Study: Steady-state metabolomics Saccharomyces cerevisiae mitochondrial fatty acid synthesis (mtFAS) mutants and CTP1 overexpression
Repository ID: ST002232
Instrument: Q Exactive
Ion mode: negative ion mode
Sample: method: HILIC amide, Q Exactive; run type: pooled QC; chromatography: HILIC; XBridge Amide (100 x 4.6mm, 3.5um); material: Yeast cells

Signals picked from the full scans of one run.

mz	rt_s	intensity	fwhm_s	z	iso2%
202.110	76	3.9e6	1	-	-
229.084	76	3.8e6	33	-	-
257.116	76	3.8e6	2	-	-
242.105	76	3.7e6	9	-	-
230.105	76	3.5e6	29	-	-
253.084	76	3.5e6	19	-	-
226.110	76	3.5e6	3	-	-
203.094	76	3.5e6	40	-	-
282.111	76	3.4e6	3	-	-
292.132	76	3.3e6	1	-	-
305.127	76	3.2e6	1	-	-
276.100	76	3.2e6	3	-	-
215.105	76	3.2e6	1	-	-
279.111	76	3.0e6	2	-	-
238.085	76	3.0e6	27	-	-
215.094	76	3.0e6	13	-	-
250.085	76	3.0e6	4	-	-
308.126	76	2.8e6	1	-	-
265.121	76	2.8e6	4	-	-
263.105	76	2.7e6	10	-	-
218.105	76	2.7e6	13	-	-
129.046	76	2.7e6	24	-	-
269.116	76	2.7e6	18	-	-
294.111	76	2.6e6	3	-	-
254.116	76	2.6e6	12	-	-
236.094	76	2.6e6	4	-	-
291.111	76	2.6e6	9	-	-
290.116	76	2.5e6	3	-	-
268.095	76	2.4e6	3	-	-
199.099	76	2.3e6	4	-	-
317.127	76	2.3e6	2	-	-
281.115	76	2.2e6	3	-	-
262.084	76	2.2e6	3	-	-
319.142	76	2.2e6	1	-	-
332.137	76	2.1e6	1	-	-
239.069	76	2.1e6	31	-	-
307.142	76	2.1e6	1	-	-
270.111	76	2.0e6	2	-	-
188.083	76	2.0e6	4	-	-
160.088	76	2.0e6	5	-	-
344.137	76	2.0e6	3	-	-
303.111	76	2.0e6	3	-	-
296.126	76	1.9e6	12	-	-
321.122	76	1.9e6	3	-	-
281.127	76	1.8e6	2	-	-
238.110	76	1.7e6	16	-	-
271.095	76	1.7e6	2	-	-
256.120	76	1.7e6	2	-	-
231.100	76	1.7e6	18	-	-
211.063	76	1.7e6	7	-	-
252.089	76	1.7e6	3	-	-
292.095	76	1.7e6	4	-	-
245.115	76	1.5e6	4	-	-
331.142	76	1.5e6	3	-	-
194.047	76	1.5e6	16	-	-
261.089	76	1.5e6	9	-	-
306.111	76	1.5e6	10	-	-
255.136	76	1.5e6	8	-	-
277.095	76	1.5e6	9	-	-
330.122	76	1.4e6	3	-	-
179.094	76	1.4e6	13	-	-
267.136	76	1.4e6	4	-	-
211.099	76	1.4e6	8	-	-
277.120	76	1.4e6	1	-	-
265.096	76	1.4e6	1	-	-
293.116	76	1.3e6	6	-	-
283.131	76	1.3e6	19	-	-
315.111	76	1.3e6	3	-	-
240.108	76	1.3e6	2	-	-
232.120	76	1.3e6	16	-	-
288.100	76	1.3e6	10	-	-
295.142	76	1.2e6	2	-	-
275.105	76	1.2e6	4	-	-
192.089	76	1.2e6	23	-	-
307.106	76	1.2e6	14	-	-
285.110	76	1.2e6	24	-	-
182.072	76	1.1e6	16	-	-
306.147	76	1.1e6	3	-	-
329.127	76	1.1e6	8	-	-
295.131	76	1.1e6	1	-	-
250.110	76	1.0e6	3	-	-
134.047	76	1.0e6	12	-	-
202.062	76	1.0e6	15	-	-
294.147	76	1.0e6	3	-	-
319.106	76	9.8e5	2	-	-
207.089	76	9.7e5	12	-	-
348.132	76	9.4e5	3	-	-
82.041	76	6.3e6	7	-	-
181.052	76	4.6e6	30	-	-
134.060	76	3.6e6	44	-	-
235.074	76	2.8e6	3	-	-
208.063	76	2.7e6	24	-	-
238.074	76	1.8e6	29	-	-
148.071	76	1.5e6	20	-	-
117.029	76	1.3e6	15	-	-
176.047	76	2.8e6	49	-	-
102.010	76	2.3e6	5	-	-
188.058	77	5.8e6	53	-	-
124.015	77	2.9e6	3	-	-
119.037	77	2.5e6	30	-	-
103.018	77	1.9e6	3	-	-
173.066	77	1.8e6	16	-	-
114.010	77	1.8e6	11	-	-
149.055	77	1.4e6	45	-	-
128.013	77	1.2e6	3	-	-
160.015	77	1.0e6	12	-	-
115.031	77	6.8e6	18	-	-
82.030	77	5.8e6	2	-	-
158.036	77	5.1e6	45	-	-
107.038	77	4.2e6	1	-	-
185.047	77	3.9e6	38	-	-
212.058	77	3.1e6	45	-	-
94.041	77	2.6e6	42	-	-
129.034	77	2.4e6	7	-	-
174.042	77	2.4e6	7	-	-
119.049	77	2.0e6	45	-	-
103.031	77	1.8e6	27	-	-
128.026	77	1.3e6	4	-	-
170.047	78	6.9e6	14	-	-
200.058	78	5.3e6	40	-	-
154.029	78	1.2e6	6	-	-
91.013	78	1.2e6	4	-	-
169.016	78	1.2e6	10	-	-
170.036	78	1.1e6	35	-	-
362.148	79	9.4e5	3	-	-
135.068	79	4.8e6	37	-	-
136.892	79	4.6e6	1	-	-
191.094	79	3.8e6	38	-	-
173.058	79	1.3e6	5	-	-
266.079	79	1.2e6	17	-	-
82.030	79	5.7e6	4	-	-
199.074	79	4.8e6	37	-	-
264.100	79	4.2e6	15	-	-
190.074	79	4.2e6	59	-	-
209.058	79	1.9e6	22	-	-
265.084	79	1.8e6	7	-	-
221.058	79	1.5e6	14	-	-
134.056	79	1.4e6	40	-	-
229.073	79	1.3e6	16	-	-
234.078	79	1.3e6	9	-	-
236.069	79	1.1e6	4	-	-
253.103	79	9.5e5	15	-	-
82.041	79	5.9e6	2	-	-
267.100	79	2.9e6	7	-	-
91.034	79	2.7e6	22	-	-
293.127	79	2.2e6	7	-	-
217.084	79	1.5e6	22	-	-
186.086	79	1.4e6	19	-	-
217.109	79	1.1e6	13	-	-
250.110	79	1.0e6	5	-	-
175.099	80	2.1e6	10	-	-
209.083	80	2.0e6	4	-	-
187.099	80	2.4e6	14	-	-
206.068	80	9.6e5	8	-	-
241.121	80	2.5e6	7	-	-
122.073	80	2.1e6	34	-	-
137.084	80	1.5e6	11	-	-
190.110	80	1.4e6	5	-	-
229.121	80	1.4e6	3	-	-
304.131	80	1.3e6	4	-	-
333.122	80	1.3e6	23	-	-
207.089	80	1.0e6	13	-	-
214.085	80	9.4e5	8	-	-
187.082	80	2.4e6	10	-	-
201.098	80	1.6e6	6	-	-
174.087	80	1.4e6	9	-	-
267.111	80	1.3e6	5	-	-
228.125	80	1.1e6	4	-	-
320.137	80	1.1e6	5	-	-
295.131	80	1.0e6	4	-	-
295.106	80	9.9e5	5	-	-
171.031	81	2.2e6	13	-	-
176.066	81	1.1e6	34	-	-
121.005	81	9.7e5	3	-	-
93.046	81	1.8e6	21	-	-
108.046	81	9.8e5	24	-	-
228.053	81	1.0e6	17	-	-
96.964	81	1.0e6	12	-	-
136.056	81	9.7e5	38	-	-
120.033	82	9.5e5	11	-	-
163.099	82	1.6e6	24	-	-
106.018	82	1.0e6	7	-	-
162.042	82	9.9e5	7	-	-
82.030	83	7.1e6	3	-	-
95.025	83	7.1e6	47	-	-
104.026	83	3.6e6	45	-	-
79.030	83	3.1e6	27	-	-
186.042	83	2.3e6	16	-	-
103.018	83	1.9e6	3	-	-
105.034	83	1.2e6	8	-	-
141.021	83	5.5e6	14	-	-
118.005	83	3.7e6	2	-	-
145.016	83	2.9e6	6	-	-
142.016	83	1.7e6	4	-	-
168.032	83	1.6e6	7	-	-
131.013	83	1.0e6	4	-	-
154.029	83	9.7e5	3	-	-
157.016	84	1.2e6	4	-	-
144.965	84	3.4e6	1	-	-
110.044	84	1.9e6	50	-	-
